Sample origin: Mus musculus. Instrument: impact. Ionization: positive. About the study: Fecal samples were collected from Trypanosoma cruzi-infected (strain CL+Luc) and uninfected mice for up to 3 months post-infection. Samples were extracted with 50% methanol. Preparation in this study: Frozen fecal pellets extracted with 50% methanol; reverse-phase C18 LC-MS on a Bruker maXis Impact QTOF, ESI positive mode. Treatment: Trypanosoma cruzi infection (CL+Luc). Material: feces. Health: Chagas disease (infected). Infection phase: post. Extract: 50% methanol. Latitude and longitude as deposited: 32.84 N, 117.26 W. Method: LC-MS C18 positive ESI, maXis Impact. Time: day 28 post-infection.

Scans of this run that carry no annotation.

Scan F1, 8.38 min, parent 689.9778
87.051 (33), 99.085 (29), 103.046 (60), 108.094 (23), 115.082 (29), 117.097 (100), 157.112 (33), 157.126 (38), 161.086 (29), 175.138 (70), 186.129 (39), 233.178 (41), 313.203 (22), 317.158 (25), 375.203 (37), 389.255 (38), 433.246 (54), 434.239 (15), 447.298 (26), 491.284 (33), 505.335 (24), 549.331 (50), 607.372 (36), 663.458 (18), 663.953 (24), 665.406 (43), 666.418 (17), 686.459 (25)

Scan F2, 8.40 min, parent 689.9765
81.038 (16), 87.051 (17), 99.088 (35), 103.048 (27), 108.092 (25), 115.082 (25), 117.098 (79), 157.111 (30), 157.127 (33), 161.086 (21), 175.139 (100), 186.131 (23), 233.179 (40), 313.201 (19), 317.161 (20), 331.209 (26), 375.199 (40), 389.252 (30), 433.241 (30), 447.298 (26), 491.288 (50), 505.337 (26), 549.322 (27), 607.370 (42), 663.455 (32), 663.956 (40), 665.410 (22), 686.463 (24)

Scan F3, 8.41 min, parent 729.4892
87.050 (3), 115.084 (2), 117.097 (13), 131.077 (3), 137.114 (2), 157.111 (3), 175.137 (8), 186.129 (4), 233.177 (4), 255.156 (3), 291.220 (2), 306.285 (3), 313.203 (3), 331.214 (2), 333.193 (2), 389.254 (3), 391.234 (3), 447.298 (4), 505.343 (3), 507.321 (4), 565.356 (3), 623.403 (3), 681.443 (3), 692.456 (3), 692.955 (2), 725.962 (4), 726.457 (5), 729.490 (100)

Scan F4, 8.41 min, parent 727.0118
99.086 (31), 115.081 (36), 117.098 (92), 131.077 (41), 133.096 (22), 157.109 (50), 157.129 (47), 175.137 (100), 177.119 (22), 186.126 (26), 233.180 (39), 306.281 (40), 371.243 (24), 389.256 (26), 391.232 (23), 447.297 (23), 449.278 (21), 505.336 (29), 507.313 (30), 565.354 (21), 579.331 (21), 623.404 (34), 692.459 (23), 723.467 (63), 723.810 (62), 724.138 (33), 724.459 (20), 725.460 (76)

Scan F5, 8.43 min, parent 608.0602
95.092 (10), 109.108 (13), 117.096 (14), 135.122 (12), 137.139 (8), 149.139 (15), 163.154 (13), 175.144 (14), 189.169 (20), 203.185 (17), 205.200 (11), 215.185 (9), 217.199 (11), 233.181 (8), 243.217 (9), 257.232 (15), 285.261 (12), 313.202 (8), 331.213 (8), 369.355 (100), 370.359 (45), 371.359 (10), 389.255 (11), 447.296 (16), 505.338 (12), 563.375 (8), 606.051 (14), 606.387 (28)

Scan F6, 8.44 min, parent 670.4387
99.086 (2), 108.090 (1), 115.082 (2), 117.097 (6), 157.112 (2), 157.129 (2), 175.139 (3), 176.143 (1), 186.129 (2), 215.151 (2), 233.179 (3), 291.219 (1), 313.204 (2), 331.179 (1), 371.248 (2), 389.215 (2), 389.254 (3), 447.261 (3), 447.298 (3), 487.324 (1), 505.302 (2), 563.345 (2), 621.379 (2), 622.393 (1), 641.434 (4), 641.940 (3), 642.443 (1), 670.440 (100)

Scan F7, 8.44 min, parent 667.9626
99.089 (23), 108.093 (21), 115.084 (30), 117.062 (54), 117.097 (100), 137.114 (21), 157.110 (39), 157.128 (37), 175.103 (38), 175.139 (96), 186.130 (32), 233.178 (30), 313.206 (22), 371.245 (24), 389.222 (56), 429.286 (22), 447.261 (50), 447.297 (41), 505.298 (50), 563.342 (35), 621.385 (27), 641.438 (60), 641.942 (51), 642.440 (31), 664.452 (26), 664.770 (76), 665.099 (99), 665.434 (54)

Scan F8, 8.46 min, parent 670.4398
81.038 (1), 87.052 (1), 99.087 (2), 115.082 (1), 117.060 (2), 117.097 (4), 157.108 (2), 157.128 (1), 175.139 (3), 186.129 (1), 215.150 (1), 233.180 (1), 255.159 (1), 313.199 (2), 331.171 (1), 331.211 (2), 389.222 (4), 429.289 (1), 447.260 (4), 447.291 (3), 505.299 (3), 506.300 (1), 506.323 (1), 563.341 (2), 621.381 (2), 641.438 (3), 641.937 (1), 670.440 (100)

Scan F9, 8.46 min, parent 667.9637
87.051 (18), 99.088 (23), 115.082 (19), 117.062 (22), 117.098 (72), 157.108 (16), 157.127 (20), 175.139 (50), 186.128 (21), 233.179 (32), 313.201 (11), 331.177 (12), 389.214 (22), 389.254 (31), 390.256 (11), 447.261 (48), 505.304 (28), 563.341 (23), 621.385 (30), 641.440 (24), 641.943 (30), 642.440 (11), 664.453 (34), 664.766 (78), 664.955 (14), 665.101 (100), 665.431 (86), 665.769 (26)

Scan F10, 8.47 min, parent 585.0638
89.068 (31), 99.087 (26), 117.098 (83), 133.092 (54), 157.126 (37), 175.137 (66), 177.121 (40), 186.128 (35), 221.145 (23), 313.206 (50), 371.247 (27), 389.255 (100), 404.242 (32), 429.285 (33), 433.263 (37), 437.242 (47), 447.298 (97), 491.307 (45), 491.802 (25), 495.275 (42), 505.338 (61), 549.344 (23), 553.329 (26), 563.374 (41), 582.037 (23), 582.381 (58), 583.321 (23), 583.388 (67)

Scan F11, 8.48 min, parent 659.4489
87.051 (34), 89.066 (31), 115.081 (45), 117.063 (56), 117.097 (100), 133.092 (27), 157.108 (21), 157.129 (41), 175.102 (22), 175.139 (90), 186.129 (21), 233.181 (46), 313.173 (19), 331.207 (27), 389.220 (75), 407.226 (17), 447.258 (74), 448.263 (26), 505.303 (73), 506.312 (28), 563.341 (57), 564.340 (19), 597.353 (18), 621.383 (35), 655.925 (36), 656.418 (39), 656.931 (32), 659.448 (18)

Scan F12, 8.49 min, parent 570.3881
89.066 (26), 117.098 (100), 133.092 (32), 175.135 (34), 177.118 (31), 313.205 (60), 331.210 (63), 371.234 (25), 382.229 (19), 389.255 (81), 390.259 (23), 393.216 (32), 440.264 (19), 440.770 (21), 447.293 (81), 448.296 (25), 451.251 (24), 469.284 (24), 487.334 (23), 498.311 (29), 503.319 (19), 505.338 (60), 509.297 (28), 556.349 (24), 563.373 (41), 567.351 (58), 568.334 (26)

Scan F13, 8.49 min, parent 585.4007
115.082 (25), 117.098 (100), 144.082 (28), 145.093 (33), 157.128 (24), 175.137 (36), 313.202 (32), 346.197 (28), 375.222 (25), 389.252 (100), 390.250 (27), 447.298 (98), 462.290 (39), 491.307 (37), 505.329 (49), 519.269 (25), 553.320 (67), 563.379 (51), 582.042 (45), 582.373 (38), 583.391 (59)

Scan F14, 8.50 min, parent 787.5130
87.051 (2), 99.087 (3), 103.045 (2), 108.094 (1), 115.083 (2), 117.097 (8), 157.109 (3), 157.127 (4), 158.081 (1), 175.138 (6), 176.142 (2), 186.131 (2), 233.180 (5), 255.163 (1), 313.202 (2), 331.214 (2), 333.157 (2), 389.257 (4), 391.197 (3), 447.295 (3), 505.340 (3), 565.319 (2), 621.413 (2), 623.367 (2), 624.372 (1), 681.407 (2), 739.452 (3), 787.514 (100)

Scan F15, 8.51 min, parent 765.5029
99.088 (2), 103.046 (3), 115.082 (2), 117.097 (9), 157.110 (3), 157.127 (3), 165.088 (1), 175.139 (5), 186.130 (4), 215.151 (2), 233.182 (3), 255.162 (2), 313.201 (2), 331.215 (1), 347.168 (2), 389.254 (4), 405.218 (2), 447.293 (5), 463.254 (2), 505.341 (2), 521.292 (2), 579.336 (2), 637.378 (2), 695.421 (3), 753.464 (4), 754.471 (1), 763.521 (1), 765.500 (100)

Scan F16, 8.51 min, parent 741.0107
87.050 (29), 99.088 (39), 103.046 (24), 115.082 (27), 117.098 (100), 157.110 (25), 157.128 (65), 175.139 (81), 186.130 (48), 205.114 (30), 233.179 (71), 313.203 (33), 331.213 (39), 361.190 (23), 389.254 (61), 419.230 (38), 429.283 (24), 447.296 (57), 477.270 (39), 505.336 (31), 535.310 (24), 593.348 (40), 651.396 (36), 679.470 (25), 709.433 (47), 737.489 (71), 737.979 (33), 738.479 (33)

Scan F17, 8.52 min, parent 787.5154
81.039 (2), 87.050 (3), 99.087 (3), 108.093 (2), 115.081 (3), 117.097 (9), 131.076 (2), 133.090 (2), 157.109 (4), 157.129 (4), 175.139 (8), 186.129 (4), 187.100 (1), 215.151 (2), 233.180 (4), 235.127 (2), 244.169 (2), 331.213 (2), 389.255 (5), 391.196 (3), 404.162 (2), 447.300 (3), 505.339 (3), 507.279 (2), 623.362 (2), 681.400 (3), 739.443 (5), 787.513 (100)

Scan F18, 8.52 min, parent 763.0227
99.087 (25), 103.047 (30), 115.081 (17), 117.098 (100), 157.110 (32), 157.128 (42), 175.139 (66), 186.129 (42), 215.149 (13), 233.179 (47), 313.201 (18), 331.213 (14), 347.173 (15), 371.241 (13), 389.256 (29), 405.212 (23), 447.295 (32), 463.256 (25), 505.337 (22), 521.293 (15), 563.379 (25), 579.338 (17), 637.371 (25), 695.423 (25), 753.455 (21), 759.013 (13), 759.502 (38), 760.018 (20)

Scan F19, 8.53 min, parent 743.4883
87.051 (2), 99.088 (2), 103.047 (2), 115.081 (2), 117.097 (8), 157.109 (3), 157.126 (2), 175.139 (5), 186.127 (2), 205.111 (2), 215.151 (1), 233.180 (3), 313.203 (2), 331.212 (1), 361.189 (2), 389.255 (3), 419.229 (3), 447.298 (3), 477.269 (2), 505.341 (3), 535.312 (3), 563.381 (1), 593.350 (3), 621.408 (1), 651.396 (3), 709.437 (3), 710.438 (1), 743.487 (100)

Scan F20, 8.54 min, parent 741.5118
87.052 (16), 99.087 (31), 103.045 (36), 115.082 (14), 117.097 (100), 147.072 (14), 157.111 (27), 157.128 (37), 175.139 (88), 177.118 (16), 186.129 (37), 205.112 (16), 233.179 (37), 313.201 (40), 331.213 (27), 361.186 (23), 371.241 (23), 389.253 (60), 419.228 (30), 447.298 (44), 477.272 (29), 505.333 (30), 535.311 (50), 536.314 (15), 563.378 (26), 593.351 (25), 651.393 (50), 709.436 (41)

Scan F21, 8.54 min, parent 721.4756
87.052 (2), 99.087 (1), 103.045 (3), 117.097 (7), 157.109 (2), 157.128 (2), 161.086 (1), 175.138 (4), 186.131 (2), 233.180 (2), 313.203 (2), 375.203 (2), 389.255 (4), 433.246 (3), 447.295 (3), 491.285 (2), 492.293 (1), 505.332 (1), 549.326 (2), 607.361 (2), 621.413 (1), 665.401 (1), 666.410 (1), 692.973 (1), 718.466 (1), 718.791 (1), 719.460 (1), 721.475 (100)

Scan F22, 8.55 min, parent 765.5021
87.051 (3), 99.087 (3), 103.046 (3), 115.082 (2), 117.098 (7), 157.110 (2), 157.128 (4), 175.139 (5), 186.129 (5), 215.152 (2), 233.181 (2), 244.172 (2), 291.221 (2), 347.168 (1), 389.252 (4), 405.212 (4), 445.281 (1), 447.296 (4), 463.260 (3), 505.339 (2), 521.297 (2), 563.379 (2), 579.332 (2), 637.378 (3), 695.417 (4), 737.504 (1), 753.456 (4), 765.500 (100)

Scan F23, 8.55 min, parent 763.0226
99.089 (12), 103.047 (15), 108.092 (10), 115.082 (12), 117.096 (47), 133.095 (7), 157.112 (18), 157.127 (18), 175.139 (48), 186.127 (16), 233.179 (28), 244.168 (10), 313.202 (9), 331.211 (9), 371.245 (7), 389.255 (25), 405.215 (7), 447.292 (24), 463.252 (17), 505.339 (8), 521.296 (14), 579.339 (14), 637.377 (11), 695.422 (18), 753.464 (7), 759.016 (33), 759.514 (100), 760.014 (38)

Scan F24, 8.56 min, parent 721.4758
99.086 (1), 103.046 (2), 115.081 (1), 117.097 (6), 157.110 (2), 157.128 (2), 161.089 (1), 175.139 (4), 186.130 (3), 233.181 (3), 255.161 (1), 313.205 (2), 331.210 (2), 371.248 (1), 375.200 (3), 389.251 (4), 433.242 (3), 447.292 (3), 491.284 (3), 505.333 (2), 549.323 (2), 563.377 (1), 607.368 (3), 665.414 (3), 666.413 (1), 692.473 (1), 718.458 (2), 721.474 (100)

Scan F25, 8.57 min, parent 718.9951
87.053 (21), 99.086 (34), 103.047 (43), 115.081 (35), 117.098 (100), 157.127 (56), 161.087 (18), 175.139 (89), 179.102 (27), 186.130 (43), 233.180 (52), 313.205 (22), 375.203 (50), 389.254 (74), 433.243 (61), 447.292 (59), 491.285 (44), 505.337 (33), 549.326 (44), 550.335 (19), 563.378 (24), 607.370 (37), 608.369 (20), 665.413 (43), 692.480 (23), 692.975 (19), 693.471 (18), 715.477 (39)

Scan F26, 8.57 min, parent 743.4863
87.052 (1), 99.087 (3), 103.046 (3), 117.098 (7), 157.109 (3), 157.127 (3), 175.138 (4), 177.117 (1), 186.129 (3), 205.114 (1), 233.180 (6), 291.224 (2), 313.202 (2), 331.214 (2), 361.187 (2), 371.246 (2), 389.254 (3), 419.231 (2), 447.295 (3), 477.272 (2), 505.342 (2), 535.313 (2), 563.378 (1), 593.355 (2), 651.391 (2), 709.444 (3), 710.444 (1), 743.488 (100)

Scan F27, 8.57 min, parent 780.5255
87.051 (3), 99.087 (3), 117.098 (10), 151.091 (2), 157.110 (4), 157.127 (4), 175.139 (8), 186.129 (4), 215.151 (3), 233.182 (4), 313.202 (3), 319.175 (2), 331.214 (3), 377.214 (2), 389.255 (4), 435.256 (2), 447.295 (3), 493.300 (2), 505.330 (3), 551.343 (3), 563.374 (2), 609.383 (4), 667.426 (4), 668.429 (3), 725.468 (4), 777.000 (2), 778.863 (5), 780.524 (100)

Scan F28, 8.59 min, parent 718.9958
81.038 (26), 99.088 (39), 103.045 (56), 108.092 (33), 115.080 (45), 117.097 (98), 133.092 (29), 157.110 (39), 157.128 (38), 161.085 (31), 175.138 (100), 186.130 (33), 233.181 (50), 313.209 (28), 331.213 (31), 375.202 (49), 389.254 (71), 433.243 (42), 447.292 (51), 491.285 (38), 505.334 (40), 549.321 (43), 563.376 (45), 607.368 (62), 665.409 (58), 692.463 (30), 692.970 (31), 715.483 (45)

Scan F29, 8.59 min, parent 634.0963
87.051 (23), 99.088 (25), 115.081 (26), 117.097 (100), 133.091 (41), 175.138 (54), 177.120 (21), 186.133 (20), 233.180 (42), 255.156 (21), 313.203 (48), 331.216 (38), 371.243 (23), 389.254 (95), 429.285 (33), 447.294 (98), 448.294 (28), 487.327 (28), 503.318 (22), 505.338 (87), 506.340 (36), 563.375 (68), 564.376 (22), 583.331 (29), 621.422 (47), 622.409 (24), 631.061 (22), 631.395 (31)

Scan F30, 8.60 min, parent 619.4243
87.051 (38), 89.067 (34), 99.087 (22), 115.082 (38), 117.096 (100), 133.092 (64), 157.128 (46), 175.135 (56), 177.115 (27), 186.123 (23), 233.179 (47), 255.158 (23), 313.202 (45), 331.213 (34), 389.253 (56), 445.273 (23), 447.292 (55), 481.265 (30), 505.336 (70), 506.346 (23), 513.312 (24), 539.306 (27), 563.375 (45), 583.403 (25), 597.346 (41), 616.405 (27)

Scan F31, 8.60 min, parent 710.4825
87.050 (25), 89.067 (35), 99.086 (30), 103.045 (63), 115.080 (37), 117.097 (89), 133.092 (66), 144.083 (34), 157.126 (30), 161.087 (32), 175.137 (70), 177.117 (25), 233.181 (34), 389.253 (29), 433.244 (61), 445.280 (23), 447.294 (46), 491.281 (43), 549.326 (33), 593.380 (29), 607.366 (26), 649.411 (29), 654.766 (24), 665.409 (32), 706.973 (22), 707.460 (100), 707.969 (53), 708.477 (32)

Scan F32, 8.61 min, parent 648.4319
99.089 (3), 115.083 (6), 117.097 (11), 131.077 (3), 157.129 (5), 175.139 (10), 177.117 (6), 313.200 (4), 331.216 (6), 337.234 (4), 366.124 (3), 389.256 (7), 433.275 (3), 447.298 (5), 461.278 (4), 505.338 (8), 563.381 (5), 612.414 (21), 612.918 (14), 613.413 (7), 613.920 (4), 615.887 (3), 621.433 (3), 644.740 (3), 645.076 (8), 645.413 (10), 645.766 (4), 648.428 (100)

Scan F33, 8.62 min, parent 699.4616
87.050 (1), 89.067 (1), 99.086 (2), 115.082 (1), 117.061 (3), 117.098 (6), 133.091 (3), 157.128 (1), 175.137 (4), 186.128 (3), 233.178 (2), 313.202 (2), 331.211 (1), 371.238 (1), 389.226 (2), 389.253 (3), 429.293 (2), 447.279 (3), 505.301 (2), 563.334 (2), 621.382 (3), 639.761 (1), 670.458 (3), 670.963 (2), 679.422 (3), 697.421 (2), 697.759 (1), 699.460 (100)

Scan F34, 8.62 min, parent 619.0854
87.051 (36), 89.067 (30), 99.087 (34), 115.082 (39), 117.096 (100), 133.091 (62), 144.085 (29), 157.129 (36), 175.139 (94), 221.140 (25), 313.200 (35), 331.211 (29), 389.253 (80), 390.249 (25), 426.256 (40), 447.294 (73), 481.271 (33), 484.297 (23), 505.333 (58), 513.315 (41), 513.814 (35), 539.306 (50), 542.338 (25), 563.378 (33), 597.350 (47), 598.353 (26), 600.386 (26), 615.731 (25)

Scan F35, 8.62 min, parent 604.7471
89.065 (19), 117.097 (100), 133.092 (37), 144.081 (18), 175.137 (44), 177.119 (31), 233.181 (26), 313.209 (28), 331.212 (30), 371.233 (27), 389.251 (64), 404.240 (25), 429.287 (21), 433.271 (32), 437.239 (25), 447.292 (43), 448.294 (16), 462.290 (23), 495.275 (22), 505.332 (32), 553.311 (24), 563.380 (32), 601.381 (17)

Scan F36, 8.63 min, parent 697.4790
89.066 (26), 99.088 (30), 115.081 (33), 117.061 (59), 117.097 (100), 133.093 (24), 144.082 (21), 157.107 (20), 157.128 (35), 175.103 (22), 175.138 (84), 186.130 (23), 233.178 (63), 313.201 (35), 331.212 (23), 371.245 (20), 389.216 (31), 389.251 (61), 447.263 (74), 505.307 (51), 563.343 (49), 564.346 (22), 621.392 (28), 621.422 (29), 622.382 (21), 670.460 (45), 670.958 (31), 679.415 (29)

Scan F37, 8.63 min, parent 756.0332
87.051 (51), 99.087 (25), 108.092 (18), 117.098 (92), 131.077 (23), 157.130 (41), 175.139 (100), 177.117 (26), 186.131 (22), 215.149 (23), 233.178 (55), 291.223 (28), 313.204 (27), 389.257 (42), 447.294 (31), 448.292 (23), 505.334 (49), 507.310 (24), 563.376 (23), 565.352 (26), 623.399 (31), 681.450 (24), 711.959 (37), 739.488 (46), 740.479 (23), 752.488 (21), 753.468 (29), 754.475 (66)

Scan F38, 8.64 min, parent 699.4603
99.087 (2), 117.061 (3), 117.098 (4), 157.110 (3), 175.138 (5), 186.129 (2), 233.179 (1), 291.222 (1), 313.202 (1), 331.214 (1), 371.246 (1), 389.221 (3), 389.252 (4), 390.224 (1), 390.258 (1), 447.262 (3), 447.294 (3), 505.302 (3), 506.310 (1), 563.342 (3), 564.352 (1), 621.383 (2), 670.457 (2), 670.961 (2), 671.458 (1), 679.422 (2), 680.430 (1), 699.461 (100)

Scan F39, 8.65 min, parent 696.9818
81.037 (17), 99.087 (36), 115.082 (21), 117.060 (32), 117.098 (70), 133.092 (19), 157.110 (35), 157.128 (35), 175.102 (22), 175.138 (100), 186.129 (28), 233.178 (40), 331.211 (23), 389.220 (43), 389.247 (34), 390.255 (22), 447.258 (40), 447.292 (44), 505.300 (47), 505.332 (33), 563.342 (50), 621.385 (36), 639.760 (19), 670.461 (50), 670.957 (52), 679.427 (40), 693.464 (39), 693.977 (21)

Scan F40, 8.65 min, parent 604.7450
89.067 (24), 117.097 (100), 133.091 (40), 144.085 (22), 166.097 (24), 175.137 (75), 177.120 (23), 186.130 (32), 233.178 (29), 313.200 (29), 331.215 (42), 389.254 (89), 404.247 (29), 429.282 (27), 437.238 (36), 445.283 (23), 447.297 (63), 448.302 (22), 491.312 (22), 495.286 (34), 505.335 (52), 506.335 (32), 553.325 (36), 563.376 (42), 601.395 (22), 602.388 (26)

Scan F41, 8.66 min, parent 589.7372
99.088 (23), 117.097 (100), 133.093 (47), 144.084 (25), 166.100 (22), 175.137 (48), 177.117 (34), 233.178 (40), 313.205 (25), 331.219 (25), 389.251 (82), 393.212 (67), 411.746 (28), 429.284 (29), 440.270 (29), 447.294 (100), 448.296 (25), 451.254 (29), 469.287 (22), 498.313 (35), 505.332 (80), 509.293 (27), 527.336 (28), 563.373 (54), 564.381 (22), 567.335 (50), 585.883 (27), 587.042 (26)

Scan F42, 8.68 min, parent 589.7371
89.065 (30), 99.087 (43), 115.081 (48), 117.096 (82), 133.092 (32), 144.084 (28), 157.110 (47), 175.138 (65), 177.119 (31), 233.176 (36), 313.200 (50), 331.213 (65), 371.244 (47), 389.254 (89), 390.260 (31), 393.212 (66), 429.284 (29), 447.292 (100), 448.298 (28), 451.247 (30), 469.295 (30), 498.317 (36), 505.339 (85), 509.298 (28), 527.330 (33), 563.383 (47), 567.335 (58), 586.716 (35)

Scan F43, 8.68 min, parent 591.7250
117.097 (8), 133.092 (4), 144.084 (5), 175.138 (7), 177.117 (4), 313.202 (5), 331.212 (5), 353.207 (3), 371.242 (4), 389.255 (9), 390.258 (3), 393.209 (11), 411.248 (4), 440.266 (5), 447.299 (14), 448.300 (4), 451.257 (3), 469.290 (5), 498.320 (3), 505.338 (10), 506.339 (4), 509.296 (6), 556.351 (3), 563.372 (3), 567.334 (8), 585.376 (4), 590.049 (4), 591.722 (100)

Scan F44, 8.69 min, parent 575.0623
99.087 (17), 103.045 (15), 117.097 (95), 133.090 (42), 144.084 (19), 157.125 (24), 175.136 (44), 186.129 (23), 233.176 (15), 255.162 (18), 313.202 (26), 314.208 (18), 329.192 (15), 331.212 (29), 349.187 (35), 371.240 (31), 389.248 (59), 407.227 (34), 447.291 (100), 447.783 (14), 448.305 (16), 465.269 (31), 476.303 (44), 505.331 (79), 563.375 (37), 571.688 (21), 572.368 (26), 573.416 (22)

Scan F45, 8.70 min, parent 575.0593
87.052 (20), 99.086 (19), 117.098 (56), 133.095 (41), 175.139 (45), 177.117 (21), 233.178 (29), 313.205 (30), 331.213 (38), 349.192 (33), 371.247 (23), 389.253 (100), 390.253 (18), 407.225 (30), 418.260 (31), 429.285 (27), 447.296 (77), 448.288 (21), 465.268 (25), 476.302 (22), 476.812 (18), 505.331 (72), 523.308 (28), 534.842 (20), 563.376 (39), 572.048 (18), 572.366 (23), 573.380 (25)

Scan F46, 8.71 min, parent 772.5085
87.051 (2), 99.087 (2), 103.046 (2), 115.083 (2), 117.097 (8), 157.108 (2), 157.129 (3), 175.139 (5), 186.130 (3), 205.111 (2), 215.150 (1), 233.180 (3), 313.204 (2), 361.187 (2), 389.254 (4), 419.229 (2), 447.293 (3), 477.267 (3), 505.339 (3), 535.311 (3), 563.378 (2), 593.353 (2), 621.418 (1), 651.392 (3), 709.438 (3), 767.479 (3), 768.482 (2), 772.509 (100)

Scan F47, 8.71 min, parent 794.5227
87.052 (2), 99.086 (4), 103.046 (3), 115.084 (2), 117.097 (7), 157.109 (4), 157.125 (3), 175.137 (5), 186.132 (4), 233.177 (4), 244.173 (2), 331.214 (2), 389.252 (4), 405.210 (2), 447.293 (4), 463.254 (3), 505.337 (3), 521.296 (3), 563.379 (3), 579.337 (2), 621.417 (2), 637.381 (3), 695.420 (3), 696.426 (2), 753.457 (3), 754.466 (2), 791.519 (2), 794.522 (100)

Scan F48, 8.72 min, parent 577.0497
87.052 (5), 89.066 (3), 115.082 (4), 117.097 (15), 133.093 (5), 144.083 (3), 166.099 (4), 175.140 (9), 197.121 (3), 233.180 (3), 255.162 (3), 313.202 (8), 331.211 (8), 349.187 (9), 371.251 (5), 389.252 (14), 407.226 (4), 429.289 (4), 447.292 (14), 505.334 (13), 523.308 (5), 534.331 (3), 563.382 (6), 564.378 (3), 575.378 (3), 575.407 (3), 577.045 (100)

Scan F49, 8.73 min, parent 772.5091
87.051 (1), 99.087 (3), 103.045 (2), 115.081 (2), 117.098 (8), 157.108 (2), 157.128 (4), 175.138 (5), 186.130 (3), 215.149 (2), 233.180 (3), 313.203 (2), 361.186 (2), 389.252 (3), 419.227 (3), 447.296 (4), 477.268 (3), 505.336 (2), 535.314 (2), 563.378 (2), 593.349 (2), 651.392 (3), 679.463 (1), 709.437 (3), 710.440 (2), 767.476 (3), 768.478 (1), 772.508 (100)

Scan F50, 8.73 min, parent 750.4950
87.052 (1), 99.088 (2), 103.045 (2), 117.098 (6), 157.110 (3), 157.130 (2), 175.138 (4), 186.130 (3), 233.179 (3), 313.203 (2), 375.203 (3), 389.250 (3), 433.244 (2), 447.295 (4), 491.285 (3), 505.334 (3), 549.326 (3), 563.373 (2), 607.367 (2), 665.407 (3), 666.409 (1), 723.448 (3), 747.489 (8), 747.823 (8), 748.157 (6), 748.492 (3), 748.823 (2), 750.495 (100)

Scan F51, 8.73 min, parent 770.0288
87.051 (29), 99.087 (32), 103.046 (30), 108.093 (20), 115.081 (22), 117.097 (100), 157.111 (24), 157.127 (51), 175.139 (88), 186.128 (23), 205.111 (21), 215.151 (19), 233.180 (45), 291.220 (19), 331.210 (21), 389.255 (41), 419.228 (26), 447.301 (34), 477.265 (31), 505.334 (24), 535.310 (32), 593.353 (25), 651.386 (27), 652.386 (19), 709.430 (42), 766.517 (55), 767.485 (38), 768.482 (20)
